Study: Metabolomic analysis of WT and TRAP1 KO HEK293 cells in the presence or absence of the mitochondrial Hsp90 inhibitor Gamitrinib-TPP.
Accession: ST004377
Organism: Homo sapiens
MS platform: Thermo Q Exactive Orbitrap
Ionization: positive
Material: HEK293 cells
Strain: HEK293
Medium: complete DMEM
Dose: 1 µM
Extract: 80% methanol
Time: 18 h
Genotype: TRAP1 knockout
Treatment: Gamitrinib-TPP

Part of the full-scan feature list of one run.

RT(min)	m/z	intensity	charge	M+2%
12.44	194.032	1.7e5	-	-
12.44	519.127	1.2e5	1	-
12.44	257.042	1.1e5	-	-
12.44	194.085	8.5e4	-	-
12.44	461.035	6.6e4	-	-
12.44	676.071	5.6e4	-	-
12.44	186.034	5.0e4	-	-
12.44	405.068	4.2e4	-	-
12.44	716.063	4.1e4	-	-
12.44	160.043	4.1e4	-	-
12.44	452.133	3.9e4	-	-
12.44	645.105	3.7e4	-	-
12.44	278.087	3.0e4	-	-
12.44	167.082	2.8e4	-	-
12.44	320.021	2.6e4	-	-
12.44	343.164	2.5e4	-	-
12.44	325.043	2.5e4	-	-
12.44	353.062	2.4e4	-	-
12.44	174.087	2.4e4	-	-
12.46	249.999	1.7e5	-	-
12.46	214.090	9.5e4	-	-
12.46	122.995	6.9e4	-	-
12.46	227.060	5.7e4	-	-
12.46	850.107	4.9e4	-	-
12.46	167.045	2.7e4	-	-
12.46	208.075	2.4e4	-	-
12.46	667.087	2.2e4	-	-
12.46	293.182	1.9e4	-	-
12.48	395.109	1.8e5	1	-
12.48	340.028	1.3e5	-	-
12.48	136.076	1.1e5	-	-
12.48	170.058	8.3e4	-	-
12.48	123.979	5.9e4	-	-
12.48	282.118	4.4e4	-	-
12.48	264.047	4.4e4	-	-
12.48	133.074	3.8e4	-	-
12.48	162.112	3.6e4	-	-
12.48	310.132	3.6e4	-	-
12.48	315.080	3.3e4	-	-
12.48	358.112	2.9e4	-	-
12.48	172.097	2.8e4	-	-
12.48	182.081	2.8e4	-	-
12.48	185.070	2.7e4	-	-
12.48	117.066	2.6e4	-	-
12.48	222.112	2.4e4	-	-
12.48	115.050	2.4e4	-	-
12.48	87.055	2.1e4	-	-
12.48	445.112	2.1e4	-	-
12.48	157.134	2.0e4	-	-
12.48	186.185	2.0e4	-	-
12.48	202.107	2.0e4	-	-
12.48	415.149	2.0e4	-	-
12.50	258.110	8.7e4	-	-
12.50	241.049	6.9e4	-	-
12.50	324.059	5.7e4	-	-
12.50	253.970	4.4e4	-	-
12.50	106.086	3.5e4	-	-
12.50	198.168	2.6e4	-	-
12.50	161.092	2.4e4	-	-
12.50	171.138	2.3e4	-	-
12.50	104.107	2.2e4	-	-
12.50	225.135	2.1e4	-	-
12.52	262.103	1.9e5	1	-
12.52	615.154	1.3e5	1	-
12.52	639.072	1.2e5	1	-
12.52	291.155	1.1e5	-	-
12.52	235.092	9.9e4	-	-
12.52	296.097	5.8e4	-	-
12.52	447.172	5.5e4	-	-
12.52	241.227	4.3e4	-	-
12.52	228.196	4.2e4	-	-
12.52	156.102	3.5e4	-	-
12.52	466.214	3.4e4	-	-
12.52	169.080	2.9e4	-	-
12.52	872.090	2.7e4	-	-
12.52	404.023	2.7e4	-	-
12.52	249.054	2.6e4	-	-
12.52	202.123	2.2e4	-	-
12.52	147.070	2.0e4	-	-
12.54	819.124	2.3e5	1	-
12.54	237.996	2.2e5	-	-
12.54	394.193	7.8e4	-	-
12.54	661.054	5.3e4	-	-
12.54	175.053	4.0e4	-	-
12.54	616.045	3.9e4	-	-
12.54	596.163	2.7e4	-	-
12.54	350.228	2.6e4	-	-
12.54	174.113	2.5e4	-	-
12.54	324.129	2.4e4	-	-
12.54	76.076	2.3e4	-	-
12.54	228.232	2.2e4	-	-
12.54	157.061	1.8e4	-	-
12.54	130.061	1.8e4	-	-
12.54	115.070	1.5e4	-	-
12.56	841.106	1.1e5	1	-
12.56	127.061	2.3e4	-	-
12.56	159.076	2.0e4	-	-
12.56	193.144	2.0e4	-	-
12.56	308.073	1.9e4	-	-
12.56	112.087	1.6e4	-	-
12.56	308.109	1.5e4	-	-
12.56	230.231	1.5e4	-	-
12.59	422.036	1.6e5	1	-
12.59	367.117	1.2e5	1	-
12.59	405.009	8.2e4	-	-
12.59	335.073	6.2e4	-	-
12.59	863.088	5.5e4	-	-
12.59	128.954	5.1e4	-	-
12.59	381.150	3.7e4	-	-
12.59	472.001	3.0e4	-	-
12.59	830.155	2.7e4	-	-
12.59	149.081	2.3e4	-	-
12.59	233.113	2.2e4	-	-
12.59	239.149	1.9e4	-	-
12.59	168.077	1.9e4	-	-
12.59	214.969	1.8e4	-	-
12.59	148.097	1.7e4	-	-
12.59	400.244	1.6e4	-	-
12.59	169.097	1.5e4	-	-
12.59	426.991	1.5e4	-	-
12.61	499.116	1.6e5	-	-
12.61	450.018	1.2e5	-	-
12.61	652.052	1.2e5	1	-
12.61	353.984	1.0e5	-	-
12.61	164.930	5.1e4	-	-
12.61	166.107	2.8e4	-	-
12.61	274.274	1.9e4	-	-
12.63	247.094	8.8e4	-	-
12.63	407.109	8.7e4	-	-
12.63	332.002	6.7e4	-	-
12.63	646.044	3.3e4	-	-
12.63	411.161	3.0e4	-	-
12.63	438.171	2.5e4	-	-
12.65	728.048	2.8e4	-	-
12.65	278.910	2.0e4	-	-
12.67	706.065	1.5e5	1	-
12.67	243.074	1.4e5	-	-
12.67	126.055	1.4e5	-	-
12.67	379.128	5.7e4	-	-
12.67	233.042	5.5e4	-	-
12.67	293.098	4.1e4	-	-
12.67	551.901	3.8e4	-	-
12.67	529.919	3.6e4	-	-
12.67	500.119	3.2e4	-	-
12.67	469.106	2.3e4	-	-
12.67	394.128	1.8e4	-	-
12.67	150.055	1.8e4	-	-
12.67	170.012	1.7e4	-	-
12.67	610.184	1.6e4	-	-
12.67	118.123	1.5e4	-	-
12.67	156.066	1.5e4	-	-
12.69	221.077	7.0e4	-	-
12.69	127.039	2.9e4	-	-
12.69	279.005	1.9e4	-	-
12.69	125.082	1.7e4	-	-
12.69	638.927	1.7e4	-	-
12.69	150.128	1.6e4	-	-
12.71	182.045	2.6e4	-	-
12.71	140.071	2.3e4	-	-
12.71	300.983	2.2e4	-	-
12.73	253.008	6.8e4	-	-
12.73	414.884	4.0e4	-	-
12.73	224.128	2.1e4	-	-
12.73	149.023	1.6e4	-	-
12.73	777.759	1.5e4	-	-
12.73	638.810	1.5e4	-	-
12.73	155.107	1.4e4	-	-
12.75	248.087	1.3e5	-	-
12.75	540.834	1.0e5	-	-
12.75	196.961	9.4e4	-	-
12.75	231.026	8.2e4	-	-
12.75	218.943	5.5e4	-	-
12.75	248.053	4.7e4	-	-
12.75	399.904	3.2e4	-	-
12.75	294.938	3.0e4	-	-
12.75	371.112	2.8e4	-	-
12.75	507.918	2.8e4	-	-
12.75	430.861	2.7e4	-	-
12.75	316.961	2.4e4	-	-
12.75	141.091	2.3e4	-	-
12.75	417.927	1.9e4	-	-
12.75	727.817	1.6e4	-	-
12.75	490.892	1.6e4	-	-
12.75	612.813	1.5e4	-	-
12.78	144.982	2.2e5	-	-
12.78	146.027	1.1e5	-	-
12.78	146.980	1.1e5	-	-
12.78	140.011	7.6e4	-	-
12.78	392.915	3.5e4	-	-
12.78	263.028	3.4e4	-	-
12.78	97.076	3.3e4	-	-
12.78	357.934	3.2e4	-	-
12.78	161.993	3.1e4	-	-
12.78	213.016	3.1e4	-	-
12.78	311.964	2.6e4	-	-
12.78	409.941	2.5e4	-	-
12.78	440.840	2.1e4	-	-
12.78	620.800	1.8e4	-	-
12.78	251.070	1.7e4	-	-
12.78	610.851	1.5e4	-	-
